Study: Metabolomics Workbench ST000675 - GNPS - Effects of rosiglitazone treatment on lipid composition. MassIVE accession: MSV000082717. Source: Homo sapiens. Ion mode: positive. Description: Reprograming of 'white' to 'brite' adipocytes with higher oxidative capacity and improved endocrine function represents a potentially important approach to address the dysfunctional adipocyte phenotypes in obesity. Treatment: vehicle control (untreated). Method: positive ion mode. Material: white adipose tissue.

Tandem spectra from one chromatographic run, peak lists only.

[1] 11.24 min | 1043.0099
74.0990 | 1; 256.2680 | 1; 266.2858 | 1; 502.4941 | 1; 504.5075 | 2; 522.5306 | 3; 540.5413 | 1; 713.6438 | 2; 715.6710 | 1; 730.7150 | 1; 758.7198 | 1; 758.7415 | 2; 760.7518 | 22; 778.7643 | 3; 786.7706 | 33; 788.7662 | 2; 804.7867 | 4; 814.7969 | 1; 842.8038 | 1; 1025.8817 | 1; 1025.9396 | 1; 1042.9972 | 100

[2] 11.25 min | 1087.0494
547.4728 | 9; 549.4852 | 6; 575.5023 | 13; 577.5208 | 2; 785.7607 | 5; 786.7693 | 11; 787.7726 | 28; 789.7850 | 2; 805.7767 | 4; 812.7848 | 3; 813.7852 | 8; 829.7272 | 2; 1070.0289 | 100

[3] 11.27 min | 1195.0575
339.2972 | 1; 531.4175 | 1; 575.4963 | 1; 577.5110 | 1; 589.5173 | 1; 591.5291 | 1; 599.5021 | 2; 599.5269 | 1; 601.5182 | 8; 603.5359 | 8; 605.5475 | 1; 613.5186 | 6; 615.5338 | 8; 617.5522 | 3; 629.5493 | 1; 631.5660 | 1; 877.7438 | 1; 877.7722 | 2; 879.7679 | 1; 881.7451 | 1; 883.7720 | 2; 893.7429 | 1; 893.7758 | 1; 895.7775 | 26; 895.9675 | 1; 897.7863 | 11; 907.7786 | 2; 909.8027 | 1; 921.7844 | 5; 921.8322 | 1; 923.8129 | 1; 1178.0101 | 2; 1178.0576 | 1; 1195.0551 | 100

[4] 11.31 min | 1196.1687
102.1290 | 13; 575.5001 | 3; 576.5032 | 4; 578.5237 | 6; 599.4962 | 6; 600.5173 | 5; 601.5195 | 14; 602.5200 | 17; 603.5388 | 19; 604.5343 | 21; 613.5204 | 13; 614.5161 | 12; 615.5275 | 6; 615.5482 | 6; 616.5405 | 14; 617.5567 | 3; 618.5549 | 17; 641.5518 | 4; 878.7841 | 9; 881.7554 | 3; 882.7668 | 6; 894.7485 | 3; 894.7831 | 3; 895.7707 | 28; 895.8071 | 6; 896.7788 | 100; 897.7904 | 16; 897.8206 | 4; 898.7943 | 34; 910.7853 | 3; 921.7960 | 4; 922.7978 | 26; 923.8078 | 3; 1179.0021 | 6; 1179.0614 | 15; 1179.1261 | 5

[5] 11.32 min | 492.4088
60.0800 | 2; 102.1281 | 100; 307.1082 | 3; 363.1720 | 12; 367.1944 | 4; 411.0952 | 2; 419.2249 | 18; 475.2954 | 10; 492.4040 | 41

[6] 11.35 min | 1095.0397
236.2370 | 2; 262.2532 | 4; 264.2681 | 6; 504.5101 | 1; 526.4854 | 1; 528.5146 | 1; 532.5392 | 2; 558.5560 | 4; 558.5790 | 1; 602.5753 | 1; 614.6322 | 1; 726.6854 | 7; 752.2636 | 1; 754.6823 | 2; 754.7108 | 11; 782.7365 | 13; 802.7614 | 1; 810.7429 | 1; 810.7736 | 12; 812.7863 | 34; 814.8032 | 33; 816.8225 | 1; 830.7931 | 2; 832.7888 | 1; 838.7562 | 2; 838.7966 | 15; 839.0076 | 1; 840.7928 | 2; 840.8241 | 14; 866.8272 | 17; 868.8255 | 3; 868.8630 | 5; 894.8627 | 2; 1077.9698 | 2; 1095.0256 | 100

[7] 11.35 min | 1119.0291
277.2511 | 6; 523.4631 | 7; 537.4965 | 8; 549.4817 | 19; 551.5025 | 76; 561.4883 | 25; 563.5016 | 31; 563.5245 | 6; 564.5197 | 4; 565.5148 | 100; 575.4975 | 50; 577.5120 | 32; 577.5349 | 16; 578.5230 | 4; 579.5107 | 6; 579.5350 | 19; 588.5347 | 8; 589.5140 | 82; 591.5024 | 9; 591.5438 | 8; 593.5293 | 5; 593.5568 | 8; 603.5441 | 21; 605.5483 | 15; 617.5301 | 5; 819.7173 | 9; 819.7455 | 10; 827.7520 | 8; 836.7892 | 5; 845.7563 | 27; 845.7900 | 6; 859.7717 | 6; 861.7473 | 10; 862.7260 | 17; 862.7760 | 9; 1101.9827 | 35

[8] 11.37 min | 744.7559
71.0822 | 3; 83.0844 | 3; 97.1019 | 2; 97.1085 | 2; 111.1181 | 3; 125.1346 | 3; 167.1844 | 2; 207.1654 | 3; 209.2157 | 5; 223.2473 | 4; 265.2748 | 5; 279.2358 | 8; 279.3080 | 3; 419.3904 | 2; 433.4261 | 2; 447.4583 | 3; 447.4930 | 30; 464.5222 | 8; 471.4968 | 3; 473.5024 | 13; 503.4874 | 9; 517.4995 | 2; 529.5642 | 4; 603.5269 | 7; 727.7305 | 90; 727.7769 | 4; 744.7618 | 100

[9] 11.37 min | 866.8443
262.2529 | 18; 264.2681 | 8; 523.4701 | 3; 537.5248 | 6; 551.4988 | 6; 565.5554 | 33; 566.5103 | 2; 577.5154 | 2; 579.5341 | 24; 584.5778 | 13; 586.5897 | 9; 592.5251 | 2; 592.5475 | 3; 593.5845 | 100; 610.5872 | 6; 612.5994 | 7; 621.6179 | 27; 849.8319 | 15; 864.0782 | 2

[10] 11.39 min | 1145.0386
263.2370 | 1; 313.2791 | 1; 561.4835 | 1; 565.5179 | 5; 575.5001 | 5; 577.5162 | 16; 579.5332 | 2; 587.5041 | 3; 589.5161 | 10; 591.5338 | 11; 593.5389 | 1; 601.5149 | 12; 603.5284 | 1; 603.5450 | 1; 605.5229 | 1; 605.5504 | 2; 607.5590 | 1; 615.5345 | 14; 617.5415 | 1; 839.7474 | 1; 843.7360 | 3; 845.7352 | 1; 845.7681 | 3; 847.7932 | 1; 853.7596 | 2; 857.7602 | 6; 871.7727 | 25; 874.7796 | 1; 885.7740 | 2; 887.7564 | 1; 888.8028 | 1; 899.8215 | 1; 1128.0057 | 4; 1138.0129 | 1; 1141.3442 | 1; 1145.0385 | 100

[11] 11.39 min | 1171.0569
339.2923 | 1; 561.4993 | 1; 573.4889 | 1; 575.5022 | 3; 577.5192 | 8; 579.5318 | 1; 587.4994 | 2; 589.5181 | 6; 591.5306 | 7; 593.5450 | 1; 599.5046 | 1; 601.5176 | 15; 603.5345 | 9; 605.5530 | 2; 613.5118 | 1; 613.5309 | 1; 615.5334 | 18; 617.5490 | 4; 619.5738 | 1; 631.5651 | 1; 643.5547 | 1; 853.7699 | 1; 857.7610 | 1; 869.7513 | 3; 871.7712 | 17; 873.7832 | 1; 879.7665 | 1; 883.7740 | 6; 885.7924 | 1; 888.7900 | 1; 897.7879 | 24; 899.8027 | 1; 914.7694 | 1; 914.8104 | 1; 1154.0298 | 2; 1171.0537 | 100

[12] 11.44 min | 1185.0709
575.5022 | 3; 577.5181 | 5; 601.5190 | 22; 603.5334 | 61; 605.5486 | 21; 629.5504 | 11; 631.5662 | 7; 857.7556 | 1; 867.7782 | 2; 883.7716 | 7; 885.7903 | 33; 887.8062 | 2; 911.8044 | 9; 1168.0420 | 6; 1185.0697 | 100

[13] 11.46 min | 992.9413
577.5177 | 2; 578.5167 | 1; 603.5284 | 1; 604.5367 | 5; 605.5384 | 10; 606.5437 | 9; 607.5486 | 6; 634.5779 | 1; 635.5649 | 1; 661.6200 | 1; 662.6049 | 1; 663.6295 | 3; 664.6239 | 1; 689.6401 | 2; 689.6566 | 1; 690.6432 | 7; 691.6509 | 16; 692.6542 | 24; 693.6550 | 19; 694.6603 | 2; 695.6702 | 1; 718.6462 | 1; 718.6713 | 2; 719.6628 | 1; 719.6877 | 1; 720.6917 | 1; 721.6798 | 1; 910.7838 | 1; 962.8821 | 1; 975.9249 | 1; 992.9360 | 100

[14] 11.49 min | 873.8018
263.2343 | 3; 573.4869 | 18; 574.4907 | 33; 575.5028 | 53; 576.5069 | 100; 577.5203 | 6; 578.5225 | 11; 599.5034 | 27; 600.5074 | 61; 601.5186 | 14; 602.5214 | 28; 838.7333 | 4; 856.7469 | 41

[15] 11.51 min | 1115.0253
537.5220 | 2; 547.4669 | 2; 549.4874 | 12; 551.5034 | 11; 563.5347 | 3; 575.5013 | 67; 577.5165 | 30; 589.5533 | 2; 591.5660 | 2; 601.5184 | 6; 603.5325 | 15; 757.7203 | 2; 813.7809 | 3; 814.7986 | 6; 815.8011 | 19; 817.8184 | 3; 831.7457 | 2; 840.8141 | 5; 841.8128 | 22; 842.8262 | 2; 843.8337 | 7; 857.7570 | 11; 868.8450 | 2; 869.8445 | 7; 1098.0542 | 64; 1115.0289 | 100

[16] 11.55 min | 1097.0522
236.2351 | 1; 262.2561 | 1; 264.2697 | 2; 500.4686 | 1; 500.4954 | 1; 528.5042 | 3; 548.5481 | 2; 550.5426 | 2; 558.5590 | 1; 578.5903 | 2; 586.5977 | 3; 612.6036 | 2; 614.6281 | 1; 728.6687 | 1; 728.6988 | 1; 742.6966 | 1; 756.7266 | 8; 784.7462 | 6; 784.7908 | 1; 786.7407 | 1; 812.7885 | 8; 814.8002 | 25; 816.8204 | 7; 832.7886 | 1; 834.8356 | 2; 840.8127 | 30; 842.8300 | 15; 858.8066 | 1; 868.8461 | 18; 870.8773 | 1; 870.8954 | 1; 896.8871 | 3; 1079.9062 | 1; 1079.9539 | 1; 1080.0160 | 1; 1097.0436 | 100

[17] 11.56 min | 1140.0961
262.2528 | 5; 264.2693 | 5; 584.5786 | 5; 586.5922 | 7; 612.6072 | 6; 754.7059 | 5; 756.7231 | 3; 782.7406 | 12; 810.7701 | 4; 838.7970 | 9; 840.8137 | 76; 842.8335 | 50; 866.8267 | 47; 868.8449 | 49; 894.8390 | 4; 894.8711 | 9; 1123.0687 | 100; 1140.0906 | 16

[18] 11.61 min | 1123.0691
236.2389 | 1; 262.2521 | 4; 264.2689 | 5; 500.4812 | 1; 526.5040 | 2; 558.5547 | 2; 560.5797 | 1; 577.5290 | 1; 578.5228 | 1; 584.5641 | 1; 584.5901 | 1; 586.5851 | 5; 612.6032 | 5; 624.6391 | 1; 754.7092 | 8; 756.7128 | 1; 782.7366 | 17; 810.7695 | 6; 838.7949 | 7; 840.8154 | 37; 842.8313 | 27; 844.8347 | 1; 844.8654 | 1; 860.8372 | 1; 866.8264 | 32; 868.8438 | 26; 894.8652 | 8; 896.8656 | 1; 896.9124 | 1; 1105.9633 | 1; 1123.0568 | 100

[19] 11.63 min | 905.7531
577.5193 | 8; 578.5244 | 10; 603.5330 | 29; 604.5375 | 60; 605.5457 | 64; 606.5521 | 100; 607.5609 | 4; 608.5620 | 4; 623.4981 | 2; 631.5706 | 6; 632.5674 | 12; 888.8024 | 4

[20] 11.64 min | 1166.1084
262.2520 | 5; 264.2674 | 4; 584.5717 | 3; 586.5944 | 4; 612.6038 | 10; 614.6240 | 3; 703.6570 | 3; 780.7177 | 16; 782.7334 | 4; 808.7564 | 17; 864.8030 | 5; 866.8272 | 64; 868.8452 | 100; 870.8469 | 4; 881.7546 | 6; 892.8465 | 29; 894.8652 | 24; 1149.0872 | 79

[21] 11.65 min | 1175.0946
262.2543 | 7; 264.2689 | 3; 602.5293 | 3; 605.5349 | 2; 605.5559 | 3; 612.6057 | 12; 614.6322 | 3; 619.5743 | 2; 631.5727 | 2; 806.7311 | 9; 808.7545 | 5; 866.8199 | 2; 868.8328 | 2; 890.8391 | 4; 892.8465 | 63; 894.8660 | 91; 896.8677 | 3; 901.8117 | 6; 1175.0905 | 100

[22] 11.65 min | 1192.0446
262.2533 | 2; 264.2643 | 1; 612.6046 | 4; 614.6266 | 1; 806.7417 | 5; 808.7548 | 3; 890.8351 | 1; 892.8502 | 30; 894.8640 | 46; 896.8752 | 2; 1175.0985 | 26; 1192.0437 | 100

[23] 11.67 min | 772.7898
57.0734 | 3; 97.1011 | 3; 111.1237 | 2; 123.1142 | 2; 125.1290 | 2; 155.1736 | 3; 167.1786 | 3; 169.1963 | 2; 181.1955 | 2; 223.2550 | 1; 253.2889 | 3; 279.2383 | 6; 298.2706 | 3; 375.3994 | 4; 391.4192 | 1; 447.4188 | 2; 473.5176 | 2; 475.5234 | 34; 492.5330 | 3; 492.5525 | 5; 499.5247 | 2; 517.5035 | 5; 571.6165 | 7; 643.6370 | 6; 657.6618 | 2; 755.7115 | 3; 755.7631 | 72; 772.7855 | 100

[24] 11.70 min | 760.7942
71.0889 | 2; 83.0886 | 3; 85.0979 | 1; 95.0872 | 3; 97.0990 | 4; 99.1190 | 4; 111.1113 | 5; 116.1384 | 6; 125.1373 | 1; 135.1160 | 3; 141.1680 | 2; 161.1305 | 9; 165.1601 | 2; 179.1395 | 3; 183.2125 | 4; 184.0656 | 2; 184.0790 | 2; 193.1573 | 3; 207.1683 | 3; 211.2419 | 2; 245.2230 | 9; 263.2297 | 7; 281.2419 | 5; 461.4889 | 3; 461.5106 | 23; 463.5493 | 1; 475.5177 | 3; 478.5294 | 7; 478.5464 | 4; 487.5063 | 11; 489.5334 | 6; 489.5511 | 4; 575.5170 | 6; 743.7431 | 8; 743.7599 | 29; 760.7894 | 100

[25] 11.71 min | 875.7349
263.2369 | 3; 575.5032 | 58; 576.5071 | 100; 577.5178 | 43; 578.5216 | 72; 601.5194 | 46; 602.5225 | 90; 603.5334 | 9; 604.5378 | 15; 840.7576 | 3; 858.7613 | 19

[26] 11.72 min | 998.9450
88.1131 | 5; 116.1450 | 7; 577.5237 | 7; 601.5154 | 17; 603.5274 | 6; 605.5569 | 2; 627.5399 | 4; 628.5369 | 3; 629.5470 | 4; 631.5569 | 2; 631.5817 | 3; 650.6344 | 3; 671.6248 | 5; 671.6414 | 4; 673.6360 | 5; 673.6653 | 4; 675.6396 | 4; 697.6483 | 3; 699.6603 | 100; 701.6766 | 74; 713.6398 | 5; 713.6549 | 2; 725.6733 | 3; 981.9193 | 34; 981.9839 | 2

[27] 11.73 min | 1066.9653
210.1684 | 1; 597.4814 | 9; 599.4871 | 4; 601.5134 | 1; 625.4993 | 2; 625.5194 | 2; 653.5588 | 9; 715.6505 | 2; 717.6676 | 2; 717.6931 | 8; 745.7066 | 12; 767.6948 | 11; 769.6960 | 2; 769.7333 | 2; 771.7426 | 1; 793.6656 | 2; 793.6874 | 1; 880.7413 | 1; 1049.6781 | 3; 1049.8153 | 3; 1049.8944 | 1; 1049.9250 | 2; 1049.9609 | 9; 1066.9694 | 100

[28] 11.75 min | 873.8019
263.2365 | 3; 573.4850 | 18; 574.4900 | 33; 575.5014 | 51; 576.5052 | 100; 577.5171 | 5; 578.5188 | 10; 599.5007 | 21; 600.5059 | 61; 601.5176 | 13; 602.5217 | 28; 838.7325 | 4; 856.7445 | 39

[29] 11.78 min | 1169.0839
264.2664 | 3; 575.5009 | 3; 577.5200 | 5; 601.5156 | 15; 603.5313 | 62; 605.5472 | 12; 612.6075 | 3; 613.6096 | 4; 629.5439 | 6; 631.5645 | 2; 783.7379 | 2; 785.7668 | 2; 811.7692 | 2; 866.8271 | 5; 867.8320 | 14; 868.8477 | 22; 869.8489 | 78; 870.8608 | 6; 871.8641 | 17; 894.8652 | 7; 895.8666 | 25; 896.8860 | 2; 897.8833 | 10; 1152.1046 | 100; 1169.0775 | 85

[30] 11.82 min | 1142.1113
236.2360 | 2; 264.2701 | 6; 586.5851 | 4; 612.6074 | 2; 614.6269 | 3; 756.7275 | 8; 784.7595 | 8; 840.7573 | 3; 840.8172 | 13; 842.8342 | 43; 844.8382 | 12; 858.8563 | 3; 868.8476 | 49; 870.8590 | 21; 885.8794 | 3; 896.8708 | 3; 896.9009 | 6; 1125.0874 | 100

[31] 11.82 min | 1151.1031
262.2531 | 6; 264.2683 | 4; 586.5880 | 4; 612.6094 | 9; 614.6256 | 7; 782.7312 | 7; 784.7628 | 3; 810.7761 | 4; 866.8337 | 19; 868.8483 | 88; 870.8583 | 31; 894.8591 | 37; 896.8841 | 12; 1151.1034 | 100

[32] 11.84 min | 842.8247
236.2359 | 4; 261.2226 | 3; 264.2663 | 16; 495.4483 | 2; 519.4460 | 3; 521.4540 | 10; 543.4409 | 6; 545.4550 | 54; 547.4684 | 37; 549.4828 | 2; 569.4518 | 8; 571.4714 | 21; 573.4801 | 2; 575.5058 | 7; 586.5897 | 19; 597.4803 | 19; 599.5002 | 18; 601.5142 | 2; 614.6084 | 6; 625.5154 | 3; 807.6920 | 3; 807.7040 | 2; 825.6912 | 25; 825.7409 | 4; 842.8270 | 100

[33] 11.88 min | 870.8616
261.2209 | 3; 263.2389 | 2; 264.2664 | 3; 313.2715 | 2; 337.2740 | 2; 523.4713 | 2; 549.4905 | 8; 571.4669 | 19; 573.4869 | 100; 575.5031 | 44; 577.5167 | 3; 597.4879 | 41; 599.5021 | 50; 601.5158 | 5; 614.6241 | 2; 625.5184 | 2; 835.7114 | 4; 853.7263 | 47

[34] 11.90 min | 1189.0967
549.4877 | 1; 577.5175 | 6; 579.5307 | 2; 601.5446 | 1; 602.5132 | 1; 603.5302 | 7; 605.5522 | 16; 607.5670 | 5; 629.5540 | 1; 631.5682 | 7; 632.5659 | 1; 633.5824 | 15; 635.5974 | 1; 659.5940 | 2; 859.7733 | 1; 884.8857 | 1; 887.8069 | 4; 889.8348 | 3; 906.8284 | 1; 906.8502 | 1; 915.8386 | 5; 1154.0839 | 1; 1154.1443 | 1; 1172.0630 | 3; 1172.0995 | 2; 1189.1025 | 100

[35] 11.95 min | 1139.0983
262.2532 | 4; 264.2716 | 4; 378.3806 | 1; 597.4937 | 2; 598.6078 | 1; 599.5074 | 4; 600.6044 | 6; 620.6263 | 1; 625.5192 | 2; 731.6871 | 1; 784.7357 | 7; 784.7731 | 8; 854.8035 | 4; 854.8394 | 19; 856.8560 | 51; 858.8306 | 2; 858.8713 | 11; 868.8516 | 3; 876.8894 | 3; 882.8658 | 48; 884.8606 | 2; 884.8826 | 8; 896.8961 | 2; 900.8654 | 2; 1139.1031 | 100

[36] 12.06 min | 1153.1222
264.2674 | 3; 588.6085 | 1; 606.6094 | 2; 612.6107 | 2; 614.6258 | 4; 634.6509 | 1; 784.7493 | 4; 812.7831 | 3; 868.8445 | 24; 870.8622 | 55; 872.8768 | 7; 888.8709 | 4; 896.8725 | 28; 898.8916 | 5; 914.8950 | 1; 1153.1168 | 100

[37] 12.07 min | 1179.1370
264.2694 | 2; 612.6107 | 2; 614.6199 | 5; 632.6401 | 2; 634.6505 | 2; 810.7688 | 3; 812.7859 | 2; 868.8554 | 2; 894.8607 | 28; 896.8762 | 71; 898.8942 | 14; 914.8879 | 3; 922.8965 | 2; 1179.1331 | 100

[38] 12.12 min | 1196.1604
264.2691 | 3; 612.6073 | 4; 614.6224 | 6; 810.7716 | 9; 894.8646 | 40; 896.8768 | 86; 898.8938 | 13; 1179.1298 | 100; 1196.1522 | 16

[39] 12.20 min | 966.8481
88.1133 | 8; 881.7521 | 31; 884.7744 | 7; 906.7408 | 1; 908.7722 | 6; 922.7409 | 2; 966.8420 | 100

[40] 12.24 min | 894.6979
88.1148 | 18; 243.2100 | 5; 261.2156 | 8; 262.2589 | 7; 335.2654 | 6; 573.4855 | 25; 575.5018 | 19; 577.5150 | 11; 578.5060 | 7; 578.5233 | 7; 593.5554 | 9; 595.4696 | 11; 597.4893 | 100; 599.5021 | 63; 603.5371 | 10; 604.5242 | 5; 612.6139 | 5; 621.4910 | 9; 623.5052 | 9; 859.7079 | 5; 877.6953 | 6; 877.7190 | 15; 877.7470 | 34; 877.8163 | 5
